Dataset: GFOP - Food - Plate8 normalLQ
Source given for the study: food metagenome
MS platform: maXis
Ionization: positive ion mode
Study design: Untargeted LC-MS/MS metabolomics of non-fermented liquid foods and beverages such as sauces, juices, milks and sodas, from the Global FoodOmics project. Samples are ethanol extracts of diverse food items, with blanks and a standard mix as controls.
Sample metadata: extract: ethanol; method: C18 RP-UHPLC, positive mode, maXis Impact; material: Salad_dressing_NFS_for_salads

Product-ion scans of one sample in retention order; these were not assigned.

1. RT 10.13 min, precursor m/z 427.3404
(427.3394, 100)
(365.1028, 6)

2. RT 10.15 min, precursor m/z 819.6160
(819.6174, 100)
(184.0719, 3)
(631.5653, 2)
(365.1092, 1)
(240.2337, 1)
(185.0755, 1)
(175.1332, 1)
(117.0938, 1)
(759.6530, 1)

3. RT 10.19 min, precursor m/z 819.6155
(819.6162, 100)
(184.0716, 5)
(365.1054, 2)
(816.0576, 2)
(632.5590, 1)
(631.5643, 1)
(175.1312, 1)
(816.5662, 1)
(233.1716, 1)
(185.0760, 1)
(817.6168, 1)

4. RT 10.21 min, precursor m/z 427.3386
(427.3401, 100)
(365.1064, 5)

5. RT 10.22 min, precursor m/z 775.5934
(775.5913, 100)
(184.0737, 40)
(631.5630, 4)
(632.5710, 3)
(185.0760, 2)
(117.0914, 2)
(365.1096, 2)
(774.0571, 2)
(591.5410, 2)
(773.5619, 1)
(125.0011, 1)

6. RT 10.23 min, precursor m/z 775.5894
(775.5912, 100)
(184.0725, 33)
(631.5667, 4)
(185.0765, 2)
(365.1063, 2)
(117.0906, 2)
(632.5671, 1)
(732.4890, 1)

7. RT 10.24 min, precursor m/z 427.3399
(427.3401, 100)
(203.0513, 8)
(365.1031, 5)

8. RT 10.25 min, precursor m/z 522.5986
(522.5960, 100)
(520.5828, 15)

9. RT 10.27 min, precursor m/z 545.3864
(545.3852, 100)
(543.4216, 52)
(364.9181, 5)

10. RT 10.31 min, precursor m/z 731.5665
(731.5643, 100)
(184.0728, 34)
(339.2907, 4)
(365.1041, 3)
(185.0759, 2)
(589.5549, 2)
(117.0910, 2)
(729.5310, 1)
(186.1250, 1)
(99.0798, 1)
(727.9745, 1)
(337.2711, 1)
(175.1338, 1)
(324.3284, 1)

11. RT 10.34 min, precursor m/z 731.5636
(731.5653, 100)
(184.0747, 17)
(339.2874, 2)
(185.0768, 2)
(365.1064, 2)
(117.0851, 1)
(729.5310, 1)
(730.0518, 1)
(591.5338, 1)
(525.3616, 1)
(728.4824, 1)
(108.0864, 1)
(338.2773, 1)
(589.5402, 1)
(133.0888, 1)

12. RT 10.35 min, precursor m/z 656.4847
(656.4863, 100)
(333.1842, 6)
(297.2836, 5)

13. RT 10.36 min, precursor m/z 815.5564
(815.5615, 100)
(184.0739, 34)
(365.1060, 11)
(207.9979, 10)
(631.5601, 9)
(812.7880, 9)
(812.5393, 9)
(813.0423, 8)
(117.0926, 7)
(447.2931, 6)
(240.2315, 5)
(175.1349, 5)
(621.4247, 4)
(629.5535, 4)
(813.2906, 4)
(813.5428, 3)
(99.0799, 3)
(812.6256, 3)
(605.5518, 3)
(795.5394, 3)
(679.4629, 3)
(814.0347, 3)
(291.2206, 3)

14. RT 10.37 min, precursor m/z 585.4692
(585.4703, 100)
(558.0167, 9)
(240.2340, 2)
(475.9901, 2)
(582.4077, 1)
(559.0045, 1)

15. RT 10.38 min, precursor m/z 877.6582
(877.6599, 100)
(365.1030, 12)
(305.9780, 3)
(240.2297, 2)
(137.1078, 2)
(856.5907, 1)
(133.0853, 1)

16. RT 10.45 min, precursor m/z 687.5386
(687.5385, 100)
(684.7128, 8)
(684.9643, 7)
(685.2151, 5)
(684.4506, 4)
(365.1046, 2)
(685.4643, 2)
(203.0532, 2)
(190.8992, 2)
(684.2434, 1)
(157.1205, 1)
(363.0952, 1)
(240.2316, 1)
(525.3552, 1)
(613.9105, 1)

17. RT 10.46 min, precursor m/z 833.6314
(833.6321, 100)
(240.2302, 4)
(117.0922, 4)
(233.1750, 3)
(505.3368, 3)
(467.3107, 3)
(115.0746, 3)
(186.1237, 2)
(554.3681, 2)
(447.2946, 2)
(175.1336, 2)
(389.2550, 2)
(365.1082, 2)
(679.4617, 2)
(583.3953, 2)
(525.3489, 2)
(622.4263, 2)
(790.7716, 2)
(331.2050, 2)
(380.2423, 2)
(791.0315, 2)
(563.3616, 2)
(790.5355, 1)
(621.4191, 1)
(594.4417, 1)
(496.3331, 1)
(157.1047, 1)
(438.7900, 1)

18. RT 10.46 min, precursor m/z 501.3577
(499.3958, 100)
(501.3604, 23)
(365.1024, 9)

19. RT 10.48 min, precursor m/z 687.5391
(687.5379, 100)
(684.9601, 9)
(684.7123, 8)
(684.4544, 6)
(685.2108, 3)
(365.1022, 3)
(685.4653, 2)
(685.7139, 2)
(117.0911, 2)
(233.1767, 2)
(175.1316, 1)
(447.2901, 1)
(575.4887, 1)
(410.2528, 1)
(190.9020, 1)

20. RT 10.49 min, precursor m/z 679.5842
(679.5865, 100)
(676.5193, 3)
(677.4947, 3)
(365.1105, 3)
(233.1731, 2)
(323.2950, 2)
(108.0853, 2)
(423.3425, 2)
(175.1359, 2)
(505.3307, 2)

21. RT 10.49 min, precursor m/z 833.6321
(833.6342, 100)
(240.2325, 8)
(447.2959, 7)
(117.0908, 6)
(679.4673, 5)
(505.3370, 4)
(563.3762, 4)
(438.7908, 4)
(175.1330, 4)
(737.5040, 4)
(790.7816, 3)
(365.1113, 3)
(496.3287, 3)
(438.2901, 3)
(389.2510, 3)
(583.3945, 3)
(622.4241, 3)
(467.3008, 3)
(184.0694, 2)
(108.0863, 2)
(186.1216, 2)
(157.1039, 2)
(371.2355, 2)
(506.3334, 2)
(795.5380, 2)
(679.4048, 2)
(380.2469, 2)
(525.3458, 2)

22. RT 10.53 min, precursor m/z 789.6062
(184.0735, 100)
(789.6075, 91)
(605.5552, 14)
(185.0761, 9)
(787.6044, 8)
(786.6000, 8)
(603.5327, 5)
(606.5562, 4)
(365.1051, 3)

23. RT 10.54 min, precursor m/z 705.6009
(705.6007, 100)
(365.1056, 27)
(703.5353, 15)
(203.0530, 6)
(366.1099, 4)
(702.5416, 3)
(702.0899, 2)

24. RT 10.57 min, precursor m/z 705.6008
(705.6003, 100)
(365.1062, 16)
(703.5303, 12)
(366.1107, 4)
(702.5640, 3)
(203.0501, 2)
(117.0911, 2)
(423.3492, 2)
(190.9031, 1)

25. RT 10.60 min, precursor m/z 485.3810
(485.3821, 100)
(482.5547, 7)
(483.3974, 5)
(365.1092, 5)

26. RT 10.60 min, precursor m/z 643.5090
(643.5117, 100)
(365.1043, 4)
(640.4063, 4)
(641.4051, 1)

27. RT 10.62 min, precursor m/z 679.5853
(679.5855, 100)
(423.3435, 2)
(323.2934, 2)
(365.1058, 1)
(676.5016, 1)
(117.0885, 1)
(99.0813, 1)
(405.2516, 1)
(175.1332, 1)
(409.2691, 1)
(677.5056, 1)

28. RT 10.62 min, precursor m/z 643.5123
(643.5109, 100)
(365.1135, 2)
(640.4160, 2)
(323.2881, 1)

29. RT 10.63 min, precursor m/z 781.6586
(781.6530, 100)
(184.0741, 35)
(779.7673, 7)
(779.5195, 7)
(780.0165, 5)
(365.1026, 4)
(323.2960, 4)
(117.0902, 3)
(743.2569, 3)
(743.5103, 3)
(146.9781, 3)
(778.5656, 3)
(389.2409, 2)
(723.4822, 2)
(233.1714, 2)
(577.5230, 2)
(743.7379, 2)

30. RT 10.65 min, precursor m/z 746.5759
(746.5841, 100)
(743.6166, 75)
(605.5488, 58)
(743.5043, 50)
(743.2548, 43)
(744.6194, 41)
(743.7538, 22)
(606.5497, 20)
(742.9919, 20)
(184.0734, 18)
(743.9957, 12)
(365.1058, 10)
(117.0911, 9)
(175.1345, 9)
(308.2942, 8)
(744.2559, 7)
(599.5004, 7)
(409.2607, 6)
(459.3389, 6)
(744.4992, 6)
(607.5471, 6)
(437.3654, 6)
(744.0571, 5)
(603.5311, 5)
(605.4593, 5)
(743.4283, 5)
(440.3907, 5)
(233.1752, 5)

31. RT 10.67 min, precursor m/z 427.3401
(427.3392, 100)
(165.0898, 33)
(177.0884, 8)
(205.1261, 7)
(191.1048, 6)
(149.0956, 6)
(166.0965, 6)
(163.1120, 5)
(151.0748, 4)
(365.1018, 4)
(203.0555, 4)
(219.1371, 4)
(289.2126, 3)

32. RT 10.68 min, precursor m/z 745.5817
(745.5798, 100)
(743.6166, 25)
(605.5499, 21)
(743.5029, 15)
(743.2538, 14)
(184.0748, 14)
(743.0018, 9)
(743.7479, 9)
(606.5541, 7)
(743.9976, 7)
(175.1341, 4)
(607.5629, 4)
(365.1018, 3)
(117.0917, 3)
(108.0872, 3)
(439.3863, 2)
(710.4754, 2)
(487.3671, 2)
(604.5434, 2)
(603.5413, 2)
(195.1503, 2)

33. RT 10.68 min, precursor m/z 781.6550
(781.6548, 100)
(184.0722, 16)
(779.7790, 8)
(780.0249, 5)
(323.2957, 4)
(779.5274, 4)
(743.2538, 3)
(365.1065, 3)
(117.0884, 2)
(778.5693, 2)
(779.4260, 2)
(743.4985, 2)
(86.0991, 1)
(543.0289, 1)
(175.1331, 1)
(271.2579, 1)

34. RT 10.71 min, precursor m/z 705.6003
(705.6006, 100)
(365.1055, 7)
(703.5416, 6)
(702.5588, 3)
(423.3425, 1)
(203.0525, 1)
(366.1100, 1)
(190.9042, 1)
(117.0909, 1)
(703.4474, 1)
(702.4512, 1)
(185.0403, 1)
(424.3444, 1)

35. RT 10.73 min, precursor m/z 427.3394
(427.3388, 100)
(165.0908, 10)
(163.1115, 5)
(167.0716, 5)
(203.0544, 4)
(425.2935, 4)
(177.0874, 3)
(365.1068, 3)

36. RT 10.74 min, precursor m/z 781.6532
(781.6536, 100)
(184.0728, 16)
(780.0246, 10)
(779.5240, 6)
(779.7711, 6)
(117.0912, 4)
(743.0009, 3)
(778.5810, 3)
(743.2582, 2)
(323.2959, 2)
(743.5044, 2)
(526.3464, 1)
(146.9792, 1)
(151.0860, 1)
(313.1919, 1)
(233.1789, 1)
(743.7480, 1)
(744.2563, 1)

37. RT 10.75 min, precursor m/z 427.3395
(427.3391, 100)
(165.0900, 7)
(203.0555, 4)
(365.1034, 4)
(425.2863, 4)

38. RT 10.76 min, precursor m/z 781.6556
(781.6520, 100)
(184.0738, 11)
(779.7722, 8)
(780.0215, 5)
(779.5255, 5)
(117.0914, 3)
(323.2941, 3)
(742.9987, 2)
(743.2523, 1)
(365.1046, 1)
(133.0838, 1)
(743.4880, 1)
(115.0734, 1)

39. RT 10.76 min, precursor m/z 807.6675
(807.6685, 100)
(805.6022, 7)
(804.6260, 3)
(365.1057, 3)
(175.1333, 2)
(769.0177, 2)
(768.7757, 2)
(804.5514, 2)
(803.6231, 1)
(189.0936, 1)
(146.9809, 1)
(117.0909, 1)

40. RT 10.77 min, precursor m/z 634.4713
(634.4723, 100)
(631.4739, 25)
(365.1051, 24)
(632.4789, 11)
(268.3019, 7)
(618.6602, 5)
(409.2717, 4)
(366.1076, 4)
(333.1892, 4)
(175.1348, 4)

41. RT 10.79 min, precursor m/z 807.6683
(807.6689, 100)
(805.6058, 6)
(804.6226, 4)
(365.1046, 3)
(803.6271, 1)
(117.0914, 1)
(769.0250, 1)
(324.3018, 1)
(212.2006, 1)
(765.5024, 1)
(203.0550, 1)
(323.2902, 1)
(525.8502, 1)

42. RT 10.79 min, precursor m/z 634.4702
(634.4693, 100)
(365.1074, 18)
(631.4714, 16)
(632.4742, 8)
(632.4438, 7)
(268.3003, 7)
(185.0428, 4)
(203.0523, 4)
(632.9507, 4)
(525.8494, 3)
(289.1554, 3)
(333.1891, 3)
(415.2646, 3)

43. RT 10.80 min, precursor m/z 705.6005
(705.6014, 100)
(702.5579, 4)
(703.5453, 3)
(365.1058, 3)
(423.3433, 2)
(203.0527, 1)
(701.5446, 1)
(424.3492, 1)
(366.1070, 1)

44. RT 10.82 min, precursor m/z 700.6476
(323.2955, 100)
(365.1053, 62)
(324.2975, 15)
(203.0539, 13)
(698.9818, 12)
(227.2354, 11)
(423.3456, 11)
(185.0433, 11)
(698.4739, 10)
(169.1948, 8)
(295.2645, 7)
(285.2872, 6)
(175.1294, 5)
(366.1129, 5)

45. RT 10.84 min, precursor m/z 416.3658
(151.0752, 100)
(416.3672, 29)
(191.1076, 21)
(150.0673, 20)
(152.0808, 13)
(177.0914, 11)
(413.3278, 6)
(123.0791, 4)
(414.3257, 4)
(205.1193, 4)

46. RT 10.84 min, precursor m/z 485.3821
(485.3821, 100)

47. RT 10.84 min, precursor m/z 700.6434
(323.2949, 100)
(365.1065, 83)
(324.2988, 32)
(423.3469, 21)
(698.9892, 20)
(203.0506, 19)
(698.4861, 16)
(117.0908, 10)
(169.1927, 10)
(295.2635, 9)
(227.2375, 8)
(285.2807, 6)
(366.1001, 6)

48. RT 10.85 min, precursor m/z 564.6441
(564.6432, 100)
(438.3475, 7)
(282.2853, 3)
(299.3094, 3)
(439.3542, 3)
(561.3962, 2)
(365.1043, 2)

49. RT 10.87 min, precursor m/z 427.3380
(427.3392, 100)
(203.0544, 4)
(425.3622, 4)
(365.1058, 3)

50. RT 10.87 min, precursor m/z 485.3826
(485.3800, 100)

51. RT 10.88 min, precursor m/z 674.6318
(297.2790, 100)
(298.2802, 42)
(409.2717, 26)
(365.1021, 21)
(423.3483, 18)
(496.3313, 13)
(117.0905, 13)
(429.2850, 12)
(554.3646, 12)
(240.2301, 11)
(157.1209, 10)
(99.1186, 10)
